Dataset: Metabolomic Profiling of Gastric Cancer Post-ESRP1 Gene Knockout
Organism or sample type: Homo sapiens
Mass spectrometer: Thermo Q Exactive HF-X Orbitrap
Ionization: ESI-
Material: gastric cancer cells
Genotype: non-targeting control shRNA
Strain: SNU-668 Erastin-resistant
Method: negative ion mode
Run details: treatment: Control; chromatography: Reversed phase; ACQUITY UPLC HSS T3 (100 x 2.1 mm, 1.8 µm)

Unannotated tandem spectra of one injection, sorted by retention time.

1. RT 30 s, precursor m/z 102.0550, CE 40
{"peaks": [[52.3037,4],[72.0081,43],[74.0237,84],[102.0551,100]]}

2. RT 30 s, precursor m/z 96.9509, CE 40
{"peaks": [[78.9580,100]]}

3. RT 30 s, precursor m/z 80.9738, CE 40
{"peaks": [[80.9159,56],[80.9621,100]]}

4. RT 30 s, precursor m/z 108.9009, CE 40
{"peaks": [[78.9579,49],[97.7039,6],[108.9007,100]]}

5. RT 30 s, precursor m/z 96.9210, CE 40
{"peaks": [[78.9579,100]]}

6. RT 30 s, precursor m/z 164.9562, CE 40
{"peaks": [[75.0076,3],[78.9580,34],[92.9268,14],[96.9687,100],[113.0349,3],[131.0459,6]]}

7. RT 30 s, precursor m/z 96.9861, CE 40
{"peaks": [[78.9580,100]]}

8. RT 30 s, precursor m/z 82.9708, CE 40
{"peaks": [[52.7056,94],[53.7612,84],[54.8339,99],[57.4856,100],[57.8543,96],[58.2745,82],[61.8653,85],[62.9101,99],[63.2205,87],[64.8689,85],[65.6183,78],[73.4261,91],[77.6966,96],[77.8305,97],[78.7849,84]]}

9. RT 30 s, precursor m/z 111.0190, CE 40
{"peaks": [[78.9580,33],[111.0188,100]]}

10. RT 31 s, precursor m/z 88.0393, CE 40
{"peaks": [[60.4071,7],[71.0128,7],[83.9577,4],[88.0394,100]]}

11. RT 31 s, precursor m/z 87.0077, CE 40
{"peaks": [[71.0128,27],[87.0078,100]]}

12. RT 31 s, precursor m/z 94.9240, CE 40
{"peaks": [[78.9579,100],[94.9240,7]]}

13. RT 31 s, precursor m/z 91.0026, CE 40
{"peaks": [[65.0134,100]]}

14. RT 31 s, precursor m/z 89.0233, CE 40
{"peaks": [[59.4942,1],[71.0130,3],[87.0071,1],[89.0233,100]]}

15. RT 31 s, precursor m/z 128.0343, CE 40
{"peaks": [[58.0288,3],[63.9700,2],[88.0391,7],[128.0343,100]]}

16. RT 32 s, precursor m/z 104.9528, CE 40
{"peaks": [[72.9916,100],[75.0075,55]]}

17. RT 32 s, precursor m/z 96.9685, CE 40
{"peaks": [[78.9580,100],[96.9689,21]]}

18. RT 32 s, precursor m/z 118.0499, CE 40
{"peaks": [[61.9870,22],[72.0080,52],[74.0235,100],[100.9255,5],[118.0499,33]]}

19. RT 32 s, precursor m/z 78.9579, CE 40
{"peaks": [[78.9371,1],[78.9580,100],[78.9800,1]]}

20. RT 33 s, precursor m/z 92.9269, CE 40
{"peaks": [[92.9269,100],[92.9489,2],[93.0450,1]]}

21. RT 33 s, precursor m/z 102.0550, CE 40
{"peaks": [[72.0080,62],[74.0236,100],[82.9811,5],[102.0550,83]]}

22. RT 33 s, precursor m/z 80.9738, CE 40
{"peaks": [[59.6954,93],[77.4822,100]]}

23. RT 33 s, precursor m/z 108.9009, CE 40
{"peaks": [[78.9580,73],[79.9548,10],[82.0290,32],[108.9011,100]]}

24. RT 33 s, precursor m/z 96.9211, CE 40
{"peaks": [[78.9580,100]]}

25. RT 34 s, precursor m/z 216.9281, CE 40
{"peaks": [[78.9579,64],[88.0393,3],[96.9218,3],[96.9686,100],[168.0421,17],[198.9172,18],[216.9279,2]]}

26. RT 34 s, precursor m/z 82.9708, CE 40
{"peaks": [[50.0940,58],[51.3540,75],[53.2966,64],[53.5622,67],[56.1807,71],[56.1868,72],[58.5923,80],[59.2827,69],[64.5505,65],[69.2069,66],[73.0380,64],[75.2316,84],[80.1526,100],[81.0607,77]]}

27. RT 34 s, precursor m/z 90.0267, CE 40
{"peaks": [[65.0135,4],[90.0267,100]]}

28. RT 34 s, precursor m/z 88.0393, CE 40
{"peaks": [[71.0127,100],[72.0163,5],[72.9919,9],[88.0393,85]]}

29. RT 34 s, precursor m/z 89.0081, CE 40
{"peaks": [[71.0127,100],[87.0077,81]]}

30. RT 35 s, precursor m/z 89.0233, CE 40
{"peaks": [[71.0127,3],[87.0077,2],[89.0233,100]]}

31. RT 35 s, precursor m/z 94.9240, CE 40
{"peaks": [[78.9579,100],[94.9240,3]]}

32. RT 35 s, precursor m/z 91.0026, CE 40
{"peaks": [[65.0133,100],[70.0661,34],[72.0551,23]]}

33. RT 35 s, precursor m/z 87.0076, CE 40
{"peaks": [[69.9853,3],[71.0126,95],[72.9923,5],[87.0076,100]]}

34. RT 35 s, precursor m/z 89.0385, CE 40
{"peaks": [[71.0127,100],[87.0077,82]]}

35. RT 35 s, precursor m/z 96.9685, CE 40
{"peaks": [[78.9580,100],[96.9687,19]]}

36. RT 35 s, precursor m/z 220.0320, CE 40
{"peaks": [[78.9579,100],[146.0444,29],[168.0422,68],[199.8327,6]]}

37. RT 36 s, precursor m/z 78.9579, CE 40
{"peaks": [[78.9579,100],[78.9782,1]]}

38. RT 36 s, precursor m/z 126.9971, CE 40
{"peaks": [[82.0283,100],[84.0436,48]]}

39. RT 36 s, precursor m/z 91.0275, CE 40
{"peaks": [[65.0136,14],[91.0278,100]]}

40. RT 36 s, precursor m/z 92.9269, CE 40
{"peaks": [[56.4322,1],[92.9269,100]]}
